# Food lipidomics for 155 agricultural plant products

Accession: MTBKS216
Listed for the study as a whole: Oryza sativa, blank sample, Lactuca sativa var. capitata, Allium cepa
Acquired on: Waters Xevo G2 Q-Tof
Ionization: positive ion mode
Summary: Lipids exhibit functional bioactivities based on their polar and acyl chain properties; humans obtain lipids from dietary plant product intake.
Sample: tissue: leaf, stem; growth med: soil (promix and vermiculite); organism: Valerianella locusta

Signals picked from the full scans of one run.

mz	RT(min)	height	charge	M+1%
781.551	9.87	3.6e2	-	-
716.524	9.87	2.9e2	-	-
714.509	9.88	1.0e3	-	-
872.838	9.88	8.4e2	-	-
536.434	9.88	8.1e2	-	-
167.033	9.88	5.9e2	-	-
756.542	9.88	5.8e2	-	-
690.500	9.88	9.7e2	-	-
111.091	9.88	4.2e2	-	-
149.027	9.89	8.1e2	-	-
688.479	9.89	3.7e2	-	-
907.502	9.89	4.3e2	-	-
338.343	9.89	3.9e2	-	-
118.084	9.89	3.5e2	-	-
170.131	9.90	7.7e2	-	-
892.519	9.90	3.3e2	-	-
973.895	9.90	2.9e2	-	-
759.558	9.90	2.6e2	-	-
118.089	9.90	3.8e2	-	-
190.957	9.91	9.2e2	-	-
536.422	9.91	7.1e2	-	-
1009.895	9.91	3.6e2	-	-
449.338	9.91	2.7e2	-	-
872.573	9.91	1.2e3	-	-
714.491	9.92	7.7e2	-	-
714.525	9.92	4.3e2	-	-
1500.412	9.92	4.3e2	1	58
690.513	9.92	8.7e2	-	-
899.844	9.92	5.0e2	-	-
338.337	9.92	4.2e2	-	-
947.690	9.92	3.0e2	-	-
758.567	9.92	6.7e2	-	-
241.204	9.92	5.7e2	-	-
959.872	9.92	4.9e2	-	-
279.157	9.92	4.0e2	-	-
949.671	9.92	3.0e2	1	63
1057.987	9.93	7.2e2	-	-
783.577	9.93	3.4e2	-	-
767.655	9.93	2.8e2	-	-
892.549	9.94	7.2e2	-	-
1008.899	9.94	7.1e2	-	-
1020.890	9.94	4.3e2	-	-
537.438	9.94	7.6e2	-	-
781.529	9.94	4.0e2	-	-
199.170	9.94	3.7e2	-	-
392.285	9.95	6.5e2	-	-
885.843	9.95	6.2e2	-	-
425.792	9.95	4.0e2	-	-
1021.856	9.95	3.1e2	-	-
893.545	9.95	8.0e2	1	83
1009.918	9.95	4.6e2	-	-
894.856	9.95	3.2e2	-	-
575.498	9.95	2.9e2	-	-
423.464	9.96	4.0e2	-	-
691.507	9.96	2.9e2	-	-
147.932	9.96	9.8e2	-	-
996.911	9.96	3.6e2	-	-
759.561	9.96	2.7e2	-	-
338.343	9.97	3.1e2	-	-
784.589	9.97	3.0e2	-	-
1053.901	9.97	2.7e2	-	-
893.524	9.97	7.2e2	-	-
536.436	9.97	6.7e2	-	-
780.547	9.97	5.4e2	-	-
872.603	9.97	4.9e2	-	-
167.036	9.97	3.3e2	-	-
948.841	9.97	4.9e2	-	-
958.870	9.97	4.6e2	-	-
241.209	9.97	2.8e2	-	-
713.483	9.98	4.4e2	-	-
147.929	9.98	9.1e2	-	-
427.373	9.98	8.4e2	-	-
885.856	9.98	8.0e2	-	-
448.838	9.98	3.0e2	-	-
688.510	9.99	2.6e2	-	-
392.281	9.99	4.4e2	-	-
950.864	9.99	3.3e2	-	-
397.377	9.99	2.8e2	-	-
884.842	10.00	7.4e2	-	-
713.984	10.00	4.0e2	-	-
688.479	10.00	3.3e2	-	-
778.534	10.00	3.1e2	-	-
1000.852	10.00	1.3e3	1	85
948.827	10.00	7.1e2	-	-
873.614	10.00	3.0e2	-	-
872.584	10.01	1.0e3	-	-
893.541	10.01	9.9e2	-	-
714.481	10.01	9.5e2	-	-
948.860	10.01	9.0e2	-	-
217.105	10.01	4.1e2	-	-
414.294	10.01	3.1e2	-	-
1427.948	10.01	2.7e2	-	-
846.802	10.02	3.7e2	-	-
690.513	10.02	9.3e2	-	-
858.832	10.02	5.7e2	-	-
338.339	10.02	4.8e2	-	-
834.817	10.02	3.3e2	-	-
949.874	10.03	7.3e2	-	-
449.331	10.03	5.1e2	-	-
129.103	10.03	4.7e2	-	-
868.641	10.03	3.5e2	-	-
149.931	10.03	1.1e3	-	-
536.435	10.03	7.8e2	-	-
125.106	10.03	5.0e2	-	-
990.870	10.03	3.7e2	-	-
536.445	10.04	9.4e2	-	-
999.889	10.04	6.4e2	-	-
714.515	10.04	6.2e2	1	58
688.491	10.04	5.2e2	-	-
423.459	10.04	4.2e2	-	-
429.367	10.04	4.2e2	-	-
691.504	10.04	4.0e2	-	-
884.856	10.04	9.3e2	-	-
758.562	10.04	8.2e2	-	-
894.555	10.04	3.8e2	-	-
960.884	10.04	3.4e2	-	-
780.533	10.04	3.3e2	-	-
697.475	10.04	2.9e2	-	-
907.501	10.04	2.7e2	-	-
449.347	10.04	2.6e2	2	50
896.665	10.04	3.8e2	-	-
448.829	10.04	3.4e2	-	-
425.801	10.04	2.8e2	-	-
959.900	10.05	9.5e2	-	-
139.041	10.05	5.5e2	-	-
895.555	10.05	3.7e2	-	-
757.552	10.05	3.5e2	-	-
986.915	10.05	3.8e2	-	-
894.514	10.05	3.6e2	-	-
279.157	10.05	3.4e2	-	-
958.880	10.06	1.4e3	1	73
1150.872	10.06	5.8e2	-	-
1147.883	10.06	4.7e2	-	-
909.529	10.06	4.2e2	-	-
712.486	10.06	3.1e2	-	-
926.891	10.06	2.9e2	-	-
985.932	10.06	2.9e2	-	-
413.796	10.06	2.8e2	-	-
1058.977	10.07	1.2e3	-	-
241.202	10.07	4.4e2	-	-
715.497	10.07	3.0e2	-	-
984.903	10.07	1.4e3	-	-
209.071	10.07	5.0e2	-	-
170.128	10.08	9.7e2	-	-
894.541	10.08	6.8e2	-	-
423.461	10.08	6.7e2	-	-
118.085	10.08	4.3e2	-	-
780.552	10.08	4.2e2	-	-
1148.854	10.08	4.0e2	-	-
760.586	10.08	3.9e2	-	-
716.513	10.08	3.0e2	-	-
887.846	10.08	9.2e2	1	27
960.865	10.08	3.6e2	-	-
537.434	10.09	5.3e2	-	-
927.898	10.09	3.8e2	-	-
129.100	10.09	3.2e2	-	-
147.930	10.10	9.3e2	-	-
889.801	10.11	6.1e2	1	70
167.034	10.11	3.4e2	-	-
782.563	10.12	5.3e2	-	-
1048.917	10.12	4.2e2	-	-
954.881	10.12	3.9e2	-	-
589.598	10.12	3.2e2	1	59
896.656	10.12	2.9e2	-	-
872.576	10.13	9.7e2	-	-
927.857	10.14	6.4e2	-	-
909.862	10.14	3.4e2	-	-
199.172	10.15	5.3e2	-	-
392.283	10.15	5.0e2	-	-
338.340	10.15	4.0e2	-	-
946.875	10.15	3.2e2	-	-
147.933	10.16	8.6e2	-	-
927.878	10.16	6.3e2	-	-
423.453	10.16	6.1e2	-	-
171.150	10.16	4.3e2	-	-
898.858	10.16	3.9e2	-	-
912.868	10.16	3.7e2	-	-
118.086	10.16	3.0e2	-	-
688.474	10.16	2.7e2	-	-
780.560	10.17	7.1e2	-	-
908.863	10.18	5.3e2	-	-
873.586	10.18	4.2e2	-	-
1050.923	10.18	3.8e2	-	-
975.703	10.18	3.1e2	-	-
371.318	10.18	2.7e2	-	-
714.502	10.19	7.9e2	-	-
758.586	10.19	4.8e2	1	58
872.561	10.19	1.0e3	-	-
894.552	10.19	6.6e2	-	-
688.490	10.19	4.9e2	-	-
872.827	10.19	2.9e2	-	-
118.082	10.19	2.7e2	-	-
783.574	10.19	2.6e2	-	-
893.542	10.19	6.4e2	-	-
888.833	10.19	3.6e2	-	-
835.818	10.20	4.2e2	-	-
912.857	10.20	3.8e2	-	-
1255.045	10.20	3.1e2	-	-
935.894	10.20	2.8e2	-	-
925.852	10.20	8.0e2	-	-
716.517	10.20	4.5e2	1	30
190.957	10.21	7.3e2	-	-
756.553	10.21	5.3e2	-	-
537.443	10.21	5.1e2	-	-
782.572	10.21	4.2e2	-	-
170.133	10.21	8.5e2	-	-
893.553	10.21	6.1e2	-	-
129.102	10.21	4.5e2	-	-
895.535	10.21	3.3e2	-	-
188.961	10.22	7.0e2	-	-
873.823	10.22	4.2e2	-	-
241.204	10.22	4.0e2	-	-
780.546	10.22	5.0e2	-	-
782.561	10.22	4.6e2	-	-
934.889	10.22	3.8e2	-	-
1048.891	10.22	3.7e2	-	-
1575.397	10.22	2.8e2	-	-
894.541	10.23	6.5e2	-	-
536.430	10.23	5.8e2	-	-
719.449	10.23	5.0e2	-	-
712.505	10.23	3.9e2	-	-
757.547	10.23	2.8e2	-	-
691.505	10.23	4.6e2	-	-
1010.911	10.24	5.0e2	-	-
712.485	10.24	3.5e2	1	70
695.461	10.24	3.2e2	-	-
860.818	10.24	3.2e2	-	-
171.149	10.24	2.9e2	-	-
149.930	10.24	1.1e3	-	-
188.957	10.24	8.5e2	-	-
536.449	10.24	7.1e2	-	-
1048.910	10.24	5.6e2	-	-
129.099	10.24	3.9e2	-	-
149.934	10.25	8.5e2	-	-
887.822	10.25	6.0e2	-	-
1011.892	10.25	3.8e2	-	-
817.797	10.25	3.2e2	-	-
167.035	10.25	3.3e2	-	-
1255.081	10.25	2.7e2	-	-
279.159	10.26	4.0e2	-	-
934.876	10.26	3.0e2	-	-
147.930	10.27	9.5e2	-	-
715.507	10.27	5.0e2	-	-
338.339	10.27	5.0e2	-	-
536.441	10.27	5.7e2	-	-
1011.931	10.27	3.1e2	-	-
887.862	10.27	3.0e2	-	-
1573.417	10.28	4.0e2	1	55
129.103	10.28	3.5e2	-	-
118.086	10.28	3.1e2	-	-
872.577	10.28	1.1e3	-	-
893.546	10.28	8.9e2	-	-
130.048	10.28	3.0e2	-	-
279.155	10.29	5.4e2	-	-
871.596	10.29	7.3e2	-	-
241.199	10.30	4.5e2	-	-
688.500	10.30	3.8e2	-	-
111.092	10.30	4.2e2	-	-
536.428	10.31	5.9e2	-	-
875.842	10.31	5.2e2	-	-
839.797	10.31	3.6e2	-	-
561.556	10.31	3.0e2	-	-
170.129	10.32	1.2e3	-	-
169.135	10.32	3.4e2	-	-
219.174	10.32	4.4e2	-	-
876.870	10.32	3.4e2	-	-
171.148	10.33	7.6e2	-	-
279.151	10.33	3.2e2	-	-
759.552	10.33	3.0e2	-	-
836.825	10.33	5.4e2	1	42
688.477	10.33	3.6e2	-	-
692.518	10.33	3.2e2	-	-
860.857	10.33	2.6e2	-	-
873.589	10.34	3.0e2	-	-
875.852	10.34	4.5e2	1	54
691.517	10.34	4.1e2	-	-
666.680	10.34	2.7e2	-	-
712.497	10.35	2.9e2	-	-
960.882	10.35	6.4e2	-	-
673.475	10.35	4.0e2	-	-
759.571	10.35	3.2e2	-	-
893.541	10.36	7.6e2	-	-
338.343	10.36	4.5e2	-	-
690.506	10.36	1.0e3	-	-
666.720	10.36	4.2e2	-	-
1269.063	10.36	4.0e2	-	-
536.452	10.36	2.9e2	-	-
392.288	10.37	6.3e2	-	-
835.813	10.37	6.6e2	-	-
781.564	10.37	3.6e2	-	-
714.508	10.38	9.6e2	-	-
756.548	10.38	8.4e2	-	-
536.421	10.38	5.8e2	-	-
835.853	10.38	5.6e2	-	-
860.842	10.38	2.9e2	-	-
894.520	10.38	7.2e2	-	-
908.531	10.38	4.0e2	1	41
895.560	10.38	2.9e2	-	-
960.897	10.38	9.2e2	1	67
392.283	10.38	3.8e2	-	-
575.494	10.38	3.4e2	-	-
900.856	10.39	1.1e3	-	-
139.126	10.39	2.6e2	-	-
872.579	10.39	1.0e3	-	-
939.877	10.39	4.3e2	-	-
975.717	10.39	2.9e2	-	-
888.842	10.40	1.1e3	1	69
976.693	10.40	9.7e2	1	67
927.873	10.40	8.3e2	-	-
975.697	10.40	5.7e2	-	-
757.553	10.40	3.9e2	-	-
926.868	10.40	3.4e2	-	-
536.436	10.40	8.8e2	-	-
279.161	10.40	5.2e2	-	-
241.202	10.41	7.5e2	-	-
912.851	10.41	4.4e2	-	-
927.824	10.41	2.7e2	-	-
961.904	10.41	3.4e2	-	-
907.532	10.41	3.6e2	-	-
714.502	10.42	1.0e3	-	-
147.936	10.42	7.7e2	-	-
860.862	10.42	4.6e2	-	-
719.451	10.42	4.0e2	-	-
209.080	10.42	2.6e2	-	-
129.102	10.42	4.4e2	-	-
814.638	10.42	3.3e2	-	-
167.038	10.42	3.1e2	-	-
782.576	10.42	3.1e2	-	-
118.090	10.42	2.8e2	-	-
1036.919	10.42	2.7e2	1	52
927.861	10.43	5.9e2	-	-
712.475	10.43	3.9e2	-	-
780.570	10.43	2.7e2	-	-
922.881	10.43	3.1e2	-	-
171.148	10.44	6.2e2	-	-
928.898	10.44	4.3e2	-	-
986.920	10.44	4.3e2	1	72
691.510	10.44	3.4e2	-	-
978.716	10.44	2.8e2	-	-
912.869	10.44	5.3e2	1	87
908.503	10.44	2.8e2	1	43
715.509	10.45	5.5e2	-	-
782.556	10.45	4.4e2	-	-
757.561	10.45	3.6e2	-	-
538.445	10.45	2.8e2	-	-
894.546	10.45	7.5e2	-	-
712.494	10.45	4.5e2	-	-
977.698	10.45	4.0e2	-	-
167.035	10.45	3.8e2	-	-
912.850	10.45	7.1e2	-	-
449.332	10.45	4.4e2	-	-
129.100	10.45	4.1e2	-	-
948.882	10.46	3.6e2	-	-
207.163	10.46	3.4e2	-	-
139.120	10.46	2.7e2	-	-
893.545	10.46	1.4e3	-	-
149.931	10.46	1.2e3	-	-
758.567	10.46	1.1e3	-	-
392.291	10.46	6.4e2	-	-
673.486	10.46	5.4e2	-	-
892.541	10.46	5.1e2	-	-
691.501	10.46	4.7e2	-	-
780.548	10.47	6.6e2	-	-
888.860	10.47	6.6e2	-	-
899.883	10.47	4.9e2	-	-
111.093	10.47	3.9e2	-	-
759.584	10.47	3.6e2	-	-
427.377	10.47	2.8e2	-	-
848.838	10.47	2.7e2	-	-
690.505	10.48	1.1e3	-	-
188.959	10.48	1.0e3	-	-
537.444	10.48	4.0e2	-	-
147.932	10.48	1.2e3	-	-
575.494	10.48	4.4e2	-	-
338.347	10.48	4.3e2	-	-
987.894	10.48	3.6e2	-	-
391.283	10.48	1.5e3	-	-
279.162	10.48	3.3e2	-	-
241.200	10.49	4.8e2	-	-
712.485	10.49	4.6e2	-	-
190.958	10.49	1.0e3	-	-
759.552	10.49	6.4e2	-	-
894.563	10.49	4.7e2	-	-
111.091	10.49	4.0e2	-	-
908.522	10.49	3.6e2	-	-
673.470	10.49	2.9e2	-	-
125.103	10.49	2.9e2	-	-
688.488	10.50	6.4e2	-	-
756.559	10.50	4.7e2	-	-
198.161	10.50	3.2e2	-	-
782.550	10.50	4.8e2	-	-
149.024	10.51	1.2e3	-	-
912.867	10.51	3.4e2	-	-
855.521	10.51	2.9e2	-	-
1127.052	10.51	5.1e2	-	-
129.100	10.51	3.5e2	-	-
909.530	10.51	3.1e2	-	-
448.835	10.51	2.6e2	-	-
690.489	10.52	8.6e2	-	-
987.936	10.52	2.7e2	-	-
